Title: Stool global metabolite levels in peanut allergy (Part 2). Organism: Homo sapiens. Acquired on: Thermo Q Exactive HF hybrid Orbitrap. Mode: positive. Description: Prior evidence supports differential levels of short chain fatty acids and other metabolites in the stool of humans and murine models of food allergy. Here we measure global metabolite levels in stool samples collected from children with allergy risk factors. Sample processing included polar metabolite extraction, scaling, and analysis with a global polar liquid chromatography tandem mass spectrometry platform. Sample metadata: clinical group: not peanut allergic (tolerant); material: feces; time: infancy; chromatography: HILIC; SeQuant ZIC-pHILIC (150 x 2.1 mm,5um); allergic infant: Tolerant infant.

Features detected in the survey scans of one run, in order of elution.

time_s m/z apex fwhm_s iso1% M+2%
576 269.1507 1.4e5 12 - -
577 182.1250 2.8e5 15 - -
577 147.0445 2.5e5 13 - -
577 100.0763 2.4e5 28 - -
577 214.0698 2.4e5 10 - -
577 367.2245 2.3e5 10 - -
577 166.0866 2.1e5 34 - -
577 259.1275 1.7e5 15 - -
577 375.2334 1.4e5 19 - -
577 159.0964 1.3e5 5 - -
578 325.1491 7.0e5 14 11 -
578 325.1518 6.5e5 13 12 -
578 258.1438 5.1e5 19 16 -
578 248.1252 3.7e5 23 - -
578 187.1082 2.9e5 6 - -
578 272.1325 2.6e5 31 - -
578 277.0880 2.3e5 28 - -
578 294.1795 1.9e5 10 - -
578 241.1172 1.8e5 20 - -
578 270.1432 1.4e5 17 - -
580 244.1279 3.2e5 20 27 -
580 272.1351 2.9e5 14 - -
580 245.1508 2.5e5 15 - -
580 244.0798 1.6e5 11 - -
580 158.0816 1.4e5 31 - -
580 166.1080 1.3e5 19 - -
580 205.0898 1.2e5 15 - -
580 210.1123 1.2e5 15 - -
581 245.1122 6.9e5 25 8 -
581 258.1458 6.8e5 11 12 -
581 206.1028 5.5e5 14 - -
581 214.0716 4.9e5 13 - -
581 142.0867 4.5e5 19 - -
581 289.1518 4.0e5 12 - -
581 213.0986 3.6e5 47 - -
581 247.1300 3.5e5 59 - -
581 144.9826 3.2e5 30 - -
581 155.0455 3.1e5 14 - -
581 538.2097 2.5e5 12 30 -
581 186.0765 2.3e5 14 - -
581 229.1557 2.0e5 14 - -
581 245.1484 1.9e5 17 - -
581 241.1194 1.6e5 17 - -
581 182.0380 1.6e5 7 - -
581 124.0400 1.4e5 8 - -
581 304.1517 1.3e5 18 - -
581 245.1595 1.3e5 20 - -
583 170.0563 5.1e5 10 - -
583 201.0874 5.1e5 10 - -
583 289.1492 4.7e5 12 18 -
583 244.1303 3.8e5 17 22 -
583 277.0908 2.9e5 15 - -
583 247.1665 2.8e5 19 - -
583 247.1276 2.7e5 15 - -
583 538.2042 2.3e5 18 33 -
583 312.1305 1.8e5 14 - -
583 86.0972 1.8e5 13 - -
583 216.0877 1.7e5 11 - -
583 166.1083 1.5e5 15 - -
583 229.1537 1.3e5 20 - -
583 270.1460 1.3e5 17 - -
583 294.1829 1.3e5 15 - -
583 225.0991 1.2e5 18 - -
584 371.1466 1.8e5 14 - -
584 88.0764 1.7e5 11 - -
584 176.5847 1.5e5 17 - -
585 245.1141 7.8e5 25 7 -
585 178.1078 3.3e5 19 - -
585 247.1641 2.3e5 16 - -
585 261.0996 1.5e5 12 - -
585 216.0859 1.3e5 12 - -
587 120.0659 3.3e5 10 - -
587 145.0610 2.3e5 14 - -
587 240.0877 2.2e5 13 - -
587 371.1426 2.1e5 13 - -
587 159.1131 2.0e5 8 - -
587 215.1017 1.9e5 14 - -
587 318.1675 1.5e5 18 - -
587 312.1268 1.5e5 20 - -
587 304.1487 1.5e5 26 - -
587 103.0332 1.4e5 17 - -
588 145.0615 2.7e5 16 - -
588 244.0806 2.0e5 12 - -
588 201.1231 1.9e5 12 - -
588 185.0537 1.4e5 12 - -
588 230.1124 1.2e5 25 - -
590 288.2040 7.8e5 11 18 -
590 317.2167 4.7e5 30 - -
590 218.1145 3.5e5 14 - -
590 210.1134 1.8e5 16 - -
590 230.1144 1.5e5 15 - -
590 248.1140 1.4e5 13 - -
590 157.0977 1.2e5 13 - -
591 317.2198 4.6e5 33 - -
591 316.0986 4.5e5 20 - -
591 316.1019 4.4e5 15 - -
591 290.1358 4.3e5 14 - -
591 374.2379 3.4e5 19 - -
591 122.0849 3.4e5 8 - -
591 205.1191 3.3e5 13 - -
591 201.0880 2.8e5 10 - -
591 231.1340 2.6e5 12 - -
591 261.2014 2.6e5 12 - -
591 182.0931 2.6e5 10 - -
591 210.0792 2.3e5 18 - -
591 389.2373 2.2e5 24 - -
591 159.0446 2.2e5 11 - -
591 261.1989 2.2e5 23 - -
591 290.1330 2.1e5 15 - -
591 160.1088 2.1e5 18 - -
591 240.0853 2.0e5 10 - -
591 171.1494 1.8e5 30 - -
591 81.0535 1.8e5 12 - -
591 261.0966 1.7e5 15 - -
591 149.0462 1.4e5 11 - -
591 217.1174 1.4e5 21 - -
591 291.1178 1.3e5 17 - -
591 497.1971 1.3e5 8 - -
591 162.1495 1.2e5 9 - -
593 143.0453 3.6e5 14 - -
593 160.0613 3.6e5 14 - -
593 374.2419 2.4e5 26 - -
593 160.6154 2.0e5 17 - -
593 429.1970 1.7e5 14 - -
593 168.0657 1.5e5 14 - -
593 284.1344 1.4e5 14 - -
593 141.0663 1.4e5 23 - -
594 146.5385 7.6e5 19 - -
594 146.0538 6.9e5 11 - -
594 159.1134 6.3e5 14 - -
594 146.1809 6.1e5 14 - -
594 161.1304 5.5e5 16 - -
594 217.1555 4.7e5 11 - -
594 492.2171 4.4e5 19 16 -
594 159.6526 3.8e5 16 - -
594 139.0182 3.2e5 25 - -
594 347.2307 3.0e5 14 - -
594 102.0556 2.9e5 10 - -
594 218.1126 2.7e5 15 - -
594 160.2063 2.4e5 16 - -
594 146.1530 2.2e5 14 - -
594 220.0811 2.2e5 8 - -
594 101.0602 2.0e5 8 - -
594 146.0086 1.9e5 11 - -
594 146.6697 1.5e5 14 - -
594 289.2078 1.5e5 23 - -
596 146.0969 4.4e5 13 - -
596 492.2222 3.5e5 19 19 -
596 190.0716 3.4e5 11 - -
596 146.0919 3.2e5 11 - -
596 146.1445 3.0e5 10 - -
596 234.0760 2.5e5 13 - -
596 236.1140 2.4e5 23 - -
596 295.1228 2.3e5 10 - -
596 260.1139 2.1e5 10 - -
596 375.2242 2.1e5 10 - -
596 146.1565 2.0e5 14 - -
596 146.0784 1.8e5 10 - -
596 146.0708 1.6e5 10 - -
598 135.1019 5.9e5 11 - -
598 190.1184 5.0e5 8 - -
598 114.0916 4.8e5 8 - -
598 233.1122 4.2e5 14 - -
598 347.2269 4.0e5 15 - -
598 89.1079 3.6e5 38 - -
598 190.0708 3.0e5 13 - -
598 232.1473 2.9e5 16 - -
598 318.1310 2.8e5 18 - -
598 230.1015 2.7e5 36 - -
598 320.0902 2.7e5 8 - -
598 147.0895 2.4e5 13 - -
598 210.0802 2.3e5 19 - -
598 224.1127 2.3e5 13 - -
598 257.1141 2.2e5 6 - -
598 259.1287 2.1e5 11 - -
598 221.1270 1.9e5 6 - -
598 275.0707 1.9e5 8 - -
599 87.0446 8.4e5 16 - -
599 173.1288 5.7e5 13 - -
599 318.1279 4.9e5 11 - -
599 149.0269 4.8e5 14 - -
599 220.0819 4.3e5 14 - -
599 146.1365 4.2e5 9 - -
599 230.1033 3.3e5 13 - -
599 163.1330 2.8e5 28 - -
599 287.1248 2.5e5 21 - -
599 234.0777 2.3e5 13 - -
599 318.1650 2.1e5 16 - -
599 340.1120 2.0e5 6 - -
599 240.0620 1.6e5 8 - -
599 146.0492 1.6e5 20 - -
599 146.1689 1.4e5 8 - -
599 270.1179 1.2e5 21 - -
601 146.1815 6.1e5 16 - -
601 146.0995 5.6e5 11 - -
601 188.0352 4.2e5 14 - -
601 146.5368 4.1e5 16 - -
601 145.7314 3.1e5 13 - -
601 203.1028 2.6e5 14 - -
601 146.5054 2.6e5 16 - -
601 233.1139 2.4e5 20 - -
601 260.1118 1.9e5 13 - -
601 257.1117 1.8e5 16 - -
601 243.1442 1.7e5 11 - -
601 146.2440 1.6e5 19 - -
601 145.8750 1.6e5 13 - -
601 146.2265 1.4e5 17 - -
602 274.1861 8.2e5 15 16 -
602 355.2107 3.1e5 25 - -
602 273.1148 2.4e5 13 - -
602 265.1104 2.3e5 16 - -
602 289.1376 2.2e5 11 - -
604 147.0763 7.5e5 18 - -
604 274.1883 6.6e5 18 20 -
604 128.0705 3.2e5 8 - -
604 204.0980 3.2e5 29 - -
604 236.1117 3.0e5 11 - -
604 124.0396 2.6e5 8 - -
604 89.0352 2.4e5 13 - -
604 214.0911 2.3e5 41 - -
604 222.0975 2.3e5 29 - -
604 147.0227 2.2e5 11 - -
604 189.0873 1.8e5 14 - -
604 271.1274 1.6e5 14 - -
604 226.1184 1.5e5 8 - -
604 299.1363 1.4e5 13 - -
604 112.0761 1.4e5 19 - -
604 146.1629 1.3e5 17 - -
604 275.1236 1.3e5 49 - -
605 190.1190 7.9e5 13 - -
605 161.0381 3.0e5 14 - -
605 287.1222 2.8e5 18 - -
605 291.1537 2.7e5 17 - -
605 291.1562 2.4e5 10 - -
605 282.1196 2.3e5 15 - -
605 277.0696 2.1e5 5 - -
605 206.1388 2.1e5 14 - -
605 172.0673 2.0e5 12 - -
605 135.0555 1.9e5 6 - -
605 231.0965 1.9e5 13 - -
605 203.1032 1.9e5 7 - -
605 200.1031 1.8e5 6 - -
605 145.7314 1.5e5 4 - -
605 267.1324 1.4e5 9 - -
605 90.0920 1.3e5 23 - -
605 326.1069 1.3e5 14 - -
607 247.1107 4.5e5 13 - -
607 286.0909 4.4e5 13 17 -
607 355.2067 3.7e5 22 - -
607 319.1499 2.8e5 16 - -
607 219.0984 2.6e5 11 - -
607 141.0377 2.6e5 13 - -
607 152.1284 2.6e5 37 - -
607 260.1252 2.3e5 16 - -
607 257.0835 2.0e5 14 - -
607 358.1513 1.9e5 9 - -
607 234.1094 1.6e5 16 - -
607 285.1066 1.6e5 22 - -
607 275.1252 1.6e5 8 - -
607 198.0762 1.6e5 13 - -
607 222.1115 1.3e5 5 - -
607 289.1404 1.2e5 10 - -
608 286.0883 5.3e5 11 14 -
608 260.1230 2.7e5 14 - -
608 219.0967 2.2e5 14 - -
608 124.0398 2.0e5 10 - -
608 331.2070 1.8e5 16 - -
608 271.1300 1.5e5 11 - -
608 497.2029 1.4e5 13 - -
608 277.0667 1.4e5 10 - -
608 226.1195 1.4e5 10 - -
608 156.0657 1.2e5 7 - -
610 220.1185 7.4e5 15 - -
610 216.0861 3.9e5 9 - -
610 194.1028 2.9e5 15 - -
610 358.1476 2.3e5 9 - -
610 319.1529 2.0e5 13 - -
610 262.1297 2.0e5 13 - -
610 273.1067 1.7e5 24 - -
610 104.0517 1.5e5 9 - -
610 166.1081 1.2e5 24 - -
611 143.0820 4.4e5 13 - -
611 158.0929 2.6e5 10 - -
611 331.2107 1.4e5 13 - -
611 112.0398 1.3e5 19 - -
611 497.1968 1.2e5 44 - -
612 248.1141 3.4e5 17 - -
612 311.1362 1.8e5 13 - -
612 275.1363 1.8e5 21 - -
612 311.1334 1.8e5 17 - -
612 262.1272 1.6e5 14 - -
612 198.0769 1.6e5 9 - -
612 104.0901 1.5e5 11 - -
613 206.1027 3.4e5 19 - -
613 275.1336 2.1e5 20 - -
613 273.1094 1.8e5 22 - -
615 258.2165 4.2e5 27 - -
615 246.1802 3.8e5 21 19 -
615 200.0676 2.3e5 9 - -
615 100.0763 1.7e5 10 - -
615 199.1075 1.6e5 6 - -
615 361.2171 1.5e5 13 - -
615 104.0524 1.2e5 9 - -
616 192.1233 8.5e5 17 - -
616 205.0823 6.2e5 13 8 -
616 246.1820 5.1e5 12 14 -
616 200.0670 4.3e5 12 - -
616 298.1214 3.8e5 13 - -
616 261.1095 1.8e5 18 - -
616 205.0896 1.8e5 11 - -
616 199.1085 1.5e5 20 - -
616 218.0494 1.5e5 8 - -
616 226.0695 1.3e5 9 - -
616 201.6276 1.2e5 13 - -
617 258.2186 6.4e5 25 9 -
617 218.1032 4.5e5 16 - -
617 163.1081 3.0e5 15 - -
617 204.0987 2.2e5 21 - -
617 234.0963 1.8e5 21 - -
617 130.0504 1.8e5 13 - -
617 95.0611 1.5e5 10 - -
617 214.0719 1.2e5 15 - -
617 84.0814 1.2e5 22 - -
620 231.0981 2.7e5 26 - -
620 190.1271 2.0e5 18 - -
620 117.0664 1.8e5 17 - -
620 190.1194 1.5e5 20 - -
620 229.1174 1.4e5 12 - -
621 201.0877 2.3e5 16 - -
621 248.1312 1.8e5 14 - -
621 282.1170 1.6e5 36 - -
622 625.2577 2.7e5 18 39 -
624 369.1388 2.5e5 12 21 -
624 369.1348 2.4e5 15 22 -
624 204.1237 1.7e5 13 - -
624 365.1843 1.4e5 12 - -
624 102.0556 1.3e5 16 - -
624 365.1803 1.2e5 18 - -
625 252.1069 2.3e5 16 - -
625 214.0913 1.8e5 57 - -
625 132.0663 1.5e5 14 - -
625 208.1189 1.5e5 16 - -
625 207.0982 1.3e5 13 - -
626 177.0875 4.8e5 16 - -
626 139.0182 3.9e5 32 - -
626 252.1088 2.8e5 13 - -
626 178.1076 2.4e5 17 - -
626 220.0647 1.7e5 11 - -
626 200.0920 1.7e5 16 - -
626 189.0875 1.3e5 6 - -
628 135.1020 6.8e5 62 - -
628 162.0765 4.6e5 33 - -
628 238.0931 2.4e5 16 - -
628 132.0658 1.5e5 14 - -
628 320.1469 1.5e5 27 - -
628 278.1547 1.5e5 13 - -
628 244.1280 1.4e5 22 - -
628 220.0636 1.3e5 16 - -
629 218.1391 2.2e5 14 - -
629 157.0976 1.4e5 17 - -
630 216.0871 6.5e5 32 - -
630 246.1094 3.5e5 26 - -
630 217.0822 3.3e5 16 - -
630 238.0911 2.3e5 14 - -
630 176.1281 1.6e5 16 - -
630 218.1033 1.5e5 12 - -
630 244.1306 1.5e5 14 - -
630 139.0870 1.4e5 14 - -
630 292.1040 1.4e5 16 - -
630 90.0557 1.3e5 19 - -
632 342.1675 2.2e5 16 - -
632 189.0875 2.0e5 9 - -
632 100.0763 1.9e5 54 - -
633 351.1598 2.2e5 18 18 -
633 303.2010 1.4e5 24 - -
633 320.1434 1.4e5 35 - -
634 351.1566 2.1e5 17 19 -
634 333.2109 1.4e5 14 - -
634 88.0763 1.4e5 57 - -
635 213.0987 5.7e5 38 - -
635 327.1313 2.4e5 16 - -
635 387.1773 1.6e5 20 - -
637 86.0607 7.0e5 12 - -
637 245.1140 4.0e5 11 9 -
637 239.1380 3.6e5 17 14 -
637 298.1047 3.1e5 16 - -
637 241.1305 2.3e5 22 14 -
637 327.1281 2.2e5 17 - -
637 342.1641 2.1e5 22 18 -
637 152.1286 1.7e5 22 - -
637 303.2041 1.5e5 23 - -
637 177.5981 1.3e5 14 - -
638 173.0926 5.3e5 13 - -
638 239.1398 4.2e5 13 12 -
638 298.1018 2.3e5 16 - -
638 225.1221 1.8e5 16 - -
638 284.1255 1.6e5 18 - -
638 187.1083 1.5e5 19 - -
638 387.1814 1.4e5 16 - -
639 129.0663 3.1e5 13 - -
